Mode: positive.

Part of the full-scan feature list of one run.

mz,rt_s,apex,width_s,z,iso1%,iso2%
522.496,884,4.1e1,3,-,-,-
502.428,884,4.0e1,8,-,-,-
257.269,884,4.0e1,3,-,-,-
142.994,884,3.6e1,6,-,-,-
537.500,884,3.2e1,7,-,-,-
452.405,884,9.8e1,8,-,-,-
478.437,884,8.3e1,20,-,-,-
424.366,884,6.7e1,6,-,-,-
521.473,885,4.7e1,5,-,-,-
508.474,885,4.3e1,5,-,-,-
546.498,885,3.2e1,3,-,-,-
397.336,885,2.9e1,3,-,-,-
464.410,885,6.3e1,5,-,-,-
606.589,885,4.5e1,10,-,-,-
422.370,885,3.9e1,5,-,-,-
456.448,885,3.2e1,3,-,-,-
518.458,886,5.9e1,7,-,-,-
578.559,886,4.9e1,2,-,-,-
616.465,886,4.4e1,6,-,-,-
379.302,886,4.0e1,15,-,-,-
145.959,886,4.0e1,5,-,-,-
618.588,886,3.2e1,10,-,-,-
484.384,886,1.1e2,12,-,-,-
442.437,886,4.0e1,6,-,-,-
594.587,886,3.5e1,8,-,-,-
357.260,886,3.0e1,4,-,-,-
445.336,887,4.7e1,5,-,-,-
716.544,887,2.9e1,4,-,-,-
555.456,887,2.9e1,4,-,-,-
516.449,887,5.1e1,3,-,-,-
447.357,887,3.8e1,7,-,-,-
529.458,888,1.2e2,8,-,-,-
439.394,888,4.4e1,8,-,-,-
462.397,888,4.1e1,8,-,-,-
616.576,888,3.4e1,5,-,-,-
540.444,888,6.9e1,7,-,-,-
548.506,888,6.5e1,12,-,-,-
512.425,888,6.3e1,5,-,-,-
505.456,888,5.6e1,4,-,-,-
517.439,888,5.5e1,5,-,-,-
578.552,888,5.0e1,3,-,-,-
380.327,888,4.8e1,9,-,-,-
604.563,888,4.3e1,6,-,-,-
620.601,888,4.3e1,7,-,-,-
394.354,888,3.5e1,4,-,-,-
174.962,888,3.5e1,4,-,-,-
435.359,889,4.2e1,4,-,-,-
684.572,889,3.0e1,9,-,-,-
477.413,889,7.0e1,19,-,-,-
571.467,889,5.6e1,11,-,-,-
536.517,889,4.7e1,7,-,-,-
622.621,889,3.3e1,9,-,-,-
574.541,889,3.2e1,6,-,-,-
421.354,890,5.3e1,6,-,-,-
433.346,890,4.7e1,15,-,-,-
425.374,890,4.1e1,7,-,-,-
606.574,890,4.1e1,4,-,-,-
461.386,890,3.7e1,4,-,-,-
577.526,890,3.6e1,4,-,-,-
554.449,890,3.4e1,5,-,-,-
581.472,890,3.1e1,9,-,-,-
467.434,890,6.1e1,11,-,-,-
453.408,890,6.0e1,7,-,-,-
483.467,890,3.9e1,4,-,-,-
530.458,891,7.5e1,4,-,-,-
453.414,891,6.4e1,16,-,-,-
521.474,891,5.1e1,6,-,-,-
284.914,891,4.9e1,5,-,-,-
380.334,891,4.5e1,3,-,-,-
514.442,891,4.2e1,4,-,-,-
149.024,891,4.2e1,17,-,-,-
467.357,891,3.0e1,5,-,-,-
490.435,891,7.6e1,12,-,-,-
518.468,891,7.0e1,4,-,-,-
423.349,891,6.1e1,11,-,-,-
463.398,891,5.6e1,23,-,-,-
509.461,891,5.0e1,4,-,-,-
547.485,891,4.9e1,8,-,-,-
502.437,891,4.9e1,4,-,-,-
554.560,891,3.6e1,7,-,-,-
498.488,891,3.2e1,3,-,-,-
760.571,891,3.1e1,6,-,-,-
494.461,892,8.4e1,15,-,-,-
366.323,892,5.0e1,5,-,-,-
449.377,892,4.7e1,9,-,-,-
565.534,892,4.2e1,8,-,-,-
790.597,892,3.8e1,8,1,55,-
427.378,892,3.5e1,4,-,-,-
271.288,892,3.1e1,3,-,-,-
593.570,892,2.8e1,6,-,-,-
493.452,892,6.9e1,19,-,-,-
488.413,892,6.0e1,11,-,-,-
524.502,892,5.6e1,10,-,-,-
469.451,892,5.0e1,7,-,-,-
566.562,892,4.8e1,4,-,-,-
554.462,892,4.3e1,5,-,-,-
571.476,893,7.1e1,8,-,-,-
503.431,893,6.2e1,11,-,-,-
703.550,893,4.1e1,19,-,-,-
245.880,893,3.7e1,5,-,-,-
471.358,893,3.4e1,4,-,-,-
153.953,893,3.4e1,5,-,-,-
453.784,893,3.4e1,3,-,-,-
448.379,893,3.1e1,4,-,-,-
464.418,893,6.5e1,9,-,-,-
501.399,893,5.6e1,7,-,-,-
435.369,893,4.7e1,3,-,-,-
632.614,893,4.5e1,4,-,-,-
530.465,894,8.5e1,23,-,-,-
380.326,894,3.9e1,4,-,-,-
656.571,894,3.8e1,6,-,-,-
511.394,894,3.6e1,7,-,-,-
429.321,894,3.3e1,8,-,-,-
498.493,894,3.3e1,5,-,-,-
616.585,894,2.9e1,5,-,-,-
410.348,894,8.0e1,14,-,-,-
409.359,894,4.2e1,7,-,-,-
630.473,894,3.4e1,5,-,-,-
512.419,895,7.4e1,4,-,-,-
473.378,895,5.5e1,13,-,-,-
426.399,895,4.6e1,9,-,-,-
514.431,895,4.5e1,3,-,-,-
411.360,895,4.3e1,3,-,-,-
558.489,895,4.0e1,5,-,-,-
142.990,895,3.4e1,11,-,-,-
453.790,895,3.0e1,2,-,-,-
688.518,895,2.8e1,7,-,-,-
468.454,896,7.2e1,8,-,-,-
517.450,896,7.2e1,8,-,-,-
790.580,896,4.5e1,6,-,-,-
420.357,896,3.9e1,4,-,-,-
448.386,896,3.4e1,6,-,-,-
291.257,896,3.1e1,5,-,-,-
451.389,896,6.0e1,4,-,-,-
562.528,896,5.9e1,6,-,-,-
566.557,896,5.9e1,6,-,-,-
585.488,896,4.8e1,5,-,-,-
504.449,897,8.7e1,14,-,-,-
447.368,897,5.1e1,4,-,-,-
523.481,897,5.0e1,11,-,-,-
459.349,897,5.0e1,4,-,-,-
597.485,897,4.7e1,2,-,-,-
539.527,897,3.1e1,8,-,-,-
440.364,898,1.0e2,3,-,-,-
463.393,898,6.2e1,4,-,-,-
450.400,898,5.5e1,15,-,-,-
436.372,898,4.7e1,6,-,-,-
265.252,898,4.4e1,12,-,-,-
380.336,898,4.3e1,3,-,-,-
284.289,898,4.2e1,10,-,-,-
391.288,898,3.7e1,15,-,-,-
569.477,898,3.4e1,4,-,-,-
428.412,898,3.1e1,6,-,-,-
186.980,898,8.8e1,5,-,-,-
424.370,898,8.4e1,12,-,-,-
519.469,898,6.6e1,6,-,-,-
485.382,898,6.3e1,3,-,-,-
366.322,898,5.8e1,14,-,-,-
469.442,898,5.7e1,6,-,-,-
514.423,898,4.4e1,7,-,-,-
110.019,898,3.2e1,48,-,-,-
419.346,899,9.8e1,9,-,-,-
572.439,899,7.1e1,11,-,-,-
578.543,899,6.8e1,4,-,-,-
584.494,899,6.5e1,4,-,-,-
421.356,899,5.9e1,6,-,-,-
537.510,899,5.5e1,13,-,-,-
409.351,899,4.5e1,5,-,-,-
644.513,899,3.9e1,6,-,-,-
672.522,899,3.5e1,4,-,-,-
571.473,899,6.7e1,6,-,-,-
618.571,899,4.9e1,4,-,-,-
456.457,899,4.3e1,8,-,-,-
676.666,899,2.9e1,3,-,-,-
646.637,899,2.9e1,3,-,-,-
471.369,899,2.9e1,8,-,-,-
477.419,900,8.3e1,14,-,-,-
532.477,900,7.0e1,15,-,-,-
606.577,900,6.6e1,3,-,-,-
454.408,900,1.3e2,6,-,-,-
182.962,900,9.8e1,39,-,-,-
497.468,900,5.5e1,5,-,-,-
459.360,900,5.3e1,11,-,-,-
436.378,900,5.0e1,3,-,-,-
379.309,900,4.7e1,9,-,-,-
394.338,900,4.5e1,4,-,-,-
149.028,900,3.7e1,4,-,-,-
474.394,900,3.4e1,7,-,-,-
338.345,900,3.2e1,7,-,-,-
489.406,901,8.0e1,4,-,-,-
447.359,901,6.4e1,11,-,-,-
608.592,901,5.8e1,5,-,-,-
499.401,901,5.3e1,13,-,-,-
628.470,901,4.6e1,4,-,-,-
670.575,901,4.0e1,5,-,-,-
635.634,901,3.6e1,7,-,-,-
336.311,901,3.6e1,5,-,-,-
624.632,901,3.5e1,6,-,-,-
549.507,901,6.4e1,4,-,-,-
465.405,902,9.0e1,33,-,-,-
546.486,902,6.6e1,5,-,-,-
335.275,902,6.3e1,8,-,-,-
538.518,902,6.2e1,7,-,-,-
501.403,902,6.2e1,3,-,-,-
590.555,902,6.1e1,4,-,-,-
632.602,902,5.0e1,7,-,-,-
602.563,902,5.0e1,5,-,-,-
716.558,902,4.3e1,11,-,-,-
493.447,902,8.0e1,8,-,-,-
522.499,902,6.7e1,9,-,-,-
190.979,902,3.2e1,15,-,-,-
146.985,902,3.1e1,5,-,-,-
496.473,903,9.7e1,7,-,-,-
512.416,903,9.1e1,11,-,-,-
580.570,903,7.5e1,10,-,-,-
401.289,903,7.0e1,16,-,-,-
542.438,903,6.9e1,5,-,-,-
455.425,903,6.2e1,2,-,-,-
422.366,903,6.0e1,12,-,-,-
283.280,903,3.7e1,11,-,-,-
570.469,903,1.2e2,8,-,-,-
518.469,903,9.4e1,5,-,-,-
487.388,903,8.0e1,14,-,-,-
357.264,903,5.0e1,6,-,-,-
619.597,903,3.4e1,9,-,-,-
484.390,904,1.5e2,11,-,-,-
533.474,904,7.8e1,7,-,-,-
586.482,904,7.4e1,4,-,-,-
566.551,904,7.3e1,2,-,-,-
540.453,904,6.7e1,4,-,-,-
599.507,904,6.6e1,7,-,-,-
145.956,904,6.1e1,14,-,-,-
502.425,904,6.0e1,5,-,-,-
447.371,904,5.8e1,4,-,-,-
443.333,904,5.4e1,11,-,-,-
448.384,904,4.8e1,4,-,-,-
644.613,904,3.2e1,7,-,-,-
491.432,904,8.5e1,28,-,-,-
564.535,904,7.4e1,6,-,-,-
563.519,904,6.8e1,6,-,-,-
602.554,904,6.6e1,5,-,-,-
650.651,904,3.9e1,8,-,-,-
141.927,904,3.2e1,5,-,-,-
484.383,905,1.2e2,9,-,-,-
522.494,905,8.5e1,5,-,-,-
464.415,905,6.4e1,7,-,-,-
396.333,905,6.3e1,4,-,-,-
427.388,905,5.8e1,5,-,-,-
596.612,905,5.7e1,5,-,-,-
468.448,905,1.1e2,7,-,-,-
600.492,905,9.5e1,4,-,-,-
538.531,905,7.1e1,5,-,-,-
435.360,905,6.6e1,4,-,-,-
545.474,905,6.6e1,10,-,-,-
380.330,905,5.4e1,5,-,-,-
555.448,905,5.1e1,5,-,-,-
747.572,905,3.6e1,7,-,-,-
730.549,905,3.5e1,5,-,-,-
415.299,905,3.5e1,3,-,-,-
530.470,906,1.0e2,5,-,-,-
284.914,906,9.2e1,15,-,-,-
533.482,906,8.7e1,6,-,-,-
505.446,906,8.5e1,14,-,-,-
560.505,906,7.6e1,4,-,-,-
502.434,906,7.1e1,9,-,-,-
659.527,906,6.1e1,14,-,-,-
577.391,906,3.4e1,5,-,-,-
176.956,906,3.3e1,11,-,-,-
530.461,906,1.1e2,22,-,-,-
572.464,906,1.0e2,3,-,-,-
532.475,906,9.0e1,7,-,-,-
536.510,906,8.1e1,8,-,-,-
552.544,906,6.1e1,5,-,-,-
379.308,906,6.0e1,3,-,-,-
397.343,906,4.4e1,2,-,-,-
647.596,906,4.3e1,4,-,-,-
500.411,906,3.8e1,5,-,-,-
567.460,906,3.4e1,6,-,-,-
519.462,907,1.0e2,10,-,-,-
534.494,907,9.4e1,17,-,-,-
568.469,907,5.1e1,6,-,-,-
630.605,907,4.3e1,4,-,-,-
395.338,907,3.6e1,5,-,-,-
139.926,907,3.3e1,2,-,-,-
466.428,907,1.3e2,15,-,-,-
564.543,907,7.4e1,3,-,-,-
449.384,907,7.2e1,6,-,-,-
435.370,907,7.0e1,4,-,-,-
568.573,907,4.6e1,6,-,-,-
540.557,907,4.3e1,5,-,-,-
487.389,908,7.6e1,3,-,-,-
409.347,908,5.4e1,8,-,-,-
635.625,908,4.1e1,3,-,-,-
146.984,908,4.1e1,10,-,-,-
291.257,908,4.0e1,13,-,-,-
270.282,908,3.6e1,10,-,-,-
500.514,908,3.1e1,8,-,-,-
125.969,908,3.0e1,4,-,-,-
424.364,908,8.8e1,14,-,-,-
620.606,908,7.1e1,8,1,50,-
436.380,908,6.0e1,7,-,-,-
379.303,908,5.7e1,12,-,-,-
620.261,908,5.6e1,4,-,-,-
153.953,908,4.4e1,32,-,-,-
553.542,908,4.1e1,7,-,-,-
174.961,908,4.1e1,31,-,-,-
619.454,908,3.9e1,9,-,-,-
621.275,909,1.3e2,9,1,42,-
505.447,909,1.0e2,4,-,-,-
556.460,909,9.6e1,16,-,-,-
464.417,909,6.9e1,4,-,-,-
594.598,909,6.5e1,7,-,-,-
636.639,909,5.9e1,7,-,-,-
644.498,909,5.4e1,7,-,-,-
609.618,909,3.6e1,7,-,-,-
707.496,909,3.6e1,5,-,-,-
647.621,909,3.1e1,3,-,-,-
308.291,909,3.0e1,7,-,-,-
182.963,909,1.2e2,12,-,-,-
516.454,909,7.6e1,8,-,-,-
543.449,909,7.1e1,9,-,-,-
442.432,909,4.8e1,9,-,-,-
684.610,909,4.2e1,9,-,-,-
336.307,909,3.6e1,4,-,-,-
339.271,909,3.3e1,4,-,-,-
125.973,909,3.1e1,3,-,-,-
190.986,909,2.9e1,8,-,-,-
508.485,910,1.3e2,7,-,-,-
658.516,910,9.7e1,26,-,-,-
550.529,910,9.2e1,10,-,-,-
496.488,910,8.9e1,3,-,-,-
604.559,910,7.9e1,9,-,-,-
615.514,910,6.7e1,7,-,-,-
716.550,910,5.5e1,5,-,-,-
575.525,910,5.0e1,5,-,-,-
593.490,910,4.5e1,5,-,-,-
494.814,910,4.4e1,4,-,-,-
525.414,910,3.9e1,5,-,-,-
186.980,910,1.1e2,3,-,-,-
600.504,910,8.8e1,5,-,-,-
557.462,910,8.6e1,3,-,-,-
498.401,910,7.8e1,15,-,-,-
576.541,910,7.7e1,8,-,-,-
618.582,910,7.4e1,3,-,-,-
498.502,910,6.2e1,15,-,-,-
407.337,910,5.6e1,11,-,-,-
380.331,910,4.8e1,6,-,-,-
471.361,910,4.5e1,8,-,-,-
684.598,910,4.1e1,7,-,-,-
471.476,910,3.4e1,11,-,-,-
412.380,910,3.1e1,4,-,-,-
519.466,911,1.0e2,4,-,-,-
487.381,911,8.6e1,6,-,-,-
702.540,911,8.3e1,15,-,-,-
115.967,911,8.3e1,34,-,-,-
511.491,911,7.2e1,10,-,-,-
554.456,911,6.3e1,8,-,-,-
409.354,911,6.1e1,9,-,-,-
156.993,911,4.4e1,42,-,-,-
139.925,911,4.2e1,4,-,-,-
474.395,911,4.2e1,4,-,-,-
393.320,911,3.7e1,8,-,-,-
478.432,911,9.7e1,17,-,-,-
576.530,911,9.4e1,5,-,-,-
453.412,911,8.9e1,8,-,-,-
517.441,911,8.7e1,4,-,-,-
574.530,911,8.1e1,4,-,-,-
473.373,911,7.7e1,10,-,-,-
602.558,911,6.4e1,3,-,-,-
165.992,911,5.9e1,31,-,-,-
245.882,911,5.8e1,12,-,-,-
111.280,911,5.1e1,25,-,-,-
434.355,911,4.8e1,9,-,-,-
431.329,911,4.7e1,7,-,-,-
804.611,911,3.8e1,6,-,-,-
273.168,911,3.8e1,14,-,-,-
111.326,911,3.4e1,24,-,-,-
484.389,912,1.4e2,7,-,-,-
492.453,912,1.2e2,29,-,-,-
549.499,912,1.1e2,7,-,-,-
503.422,912,1.0e2,10,-,-,-
335.278,912,7.5e1,13,-,-,-
545.477,912,7.4e1,7,-,-,-
461.380,912,6.9e1,11,-,-,-
357.260,912,5.9e1,4,-,-,-
514.428,912,5.4e1,4,-,-,-
460.382,912,4.4e1,2,-,-,-
472.382,912,3.8e1,4,-,-,-
176.958,912,3.5e1,7,-,-,-
640.573,912,3.3e1,4,-,-,-
313.906,912,3.1e1,14,-,-,-
508.479,912,1.4e2,17,-,-,-
482.396,912,9.1e1,5,-,-,-
541.445,912,7.5e1,7,-,-,-
590.553,912,7.0e1,7,-,-,-
450.397,912,5.9e1,9,-,-,-
614.489,913,1.4e2,5,-,-,-
445.333,913,1.0e2,8,-,-,-
527.433,913,8.9e1,25,-,-,-
439.392,913,7.6e1,7,-,-,-
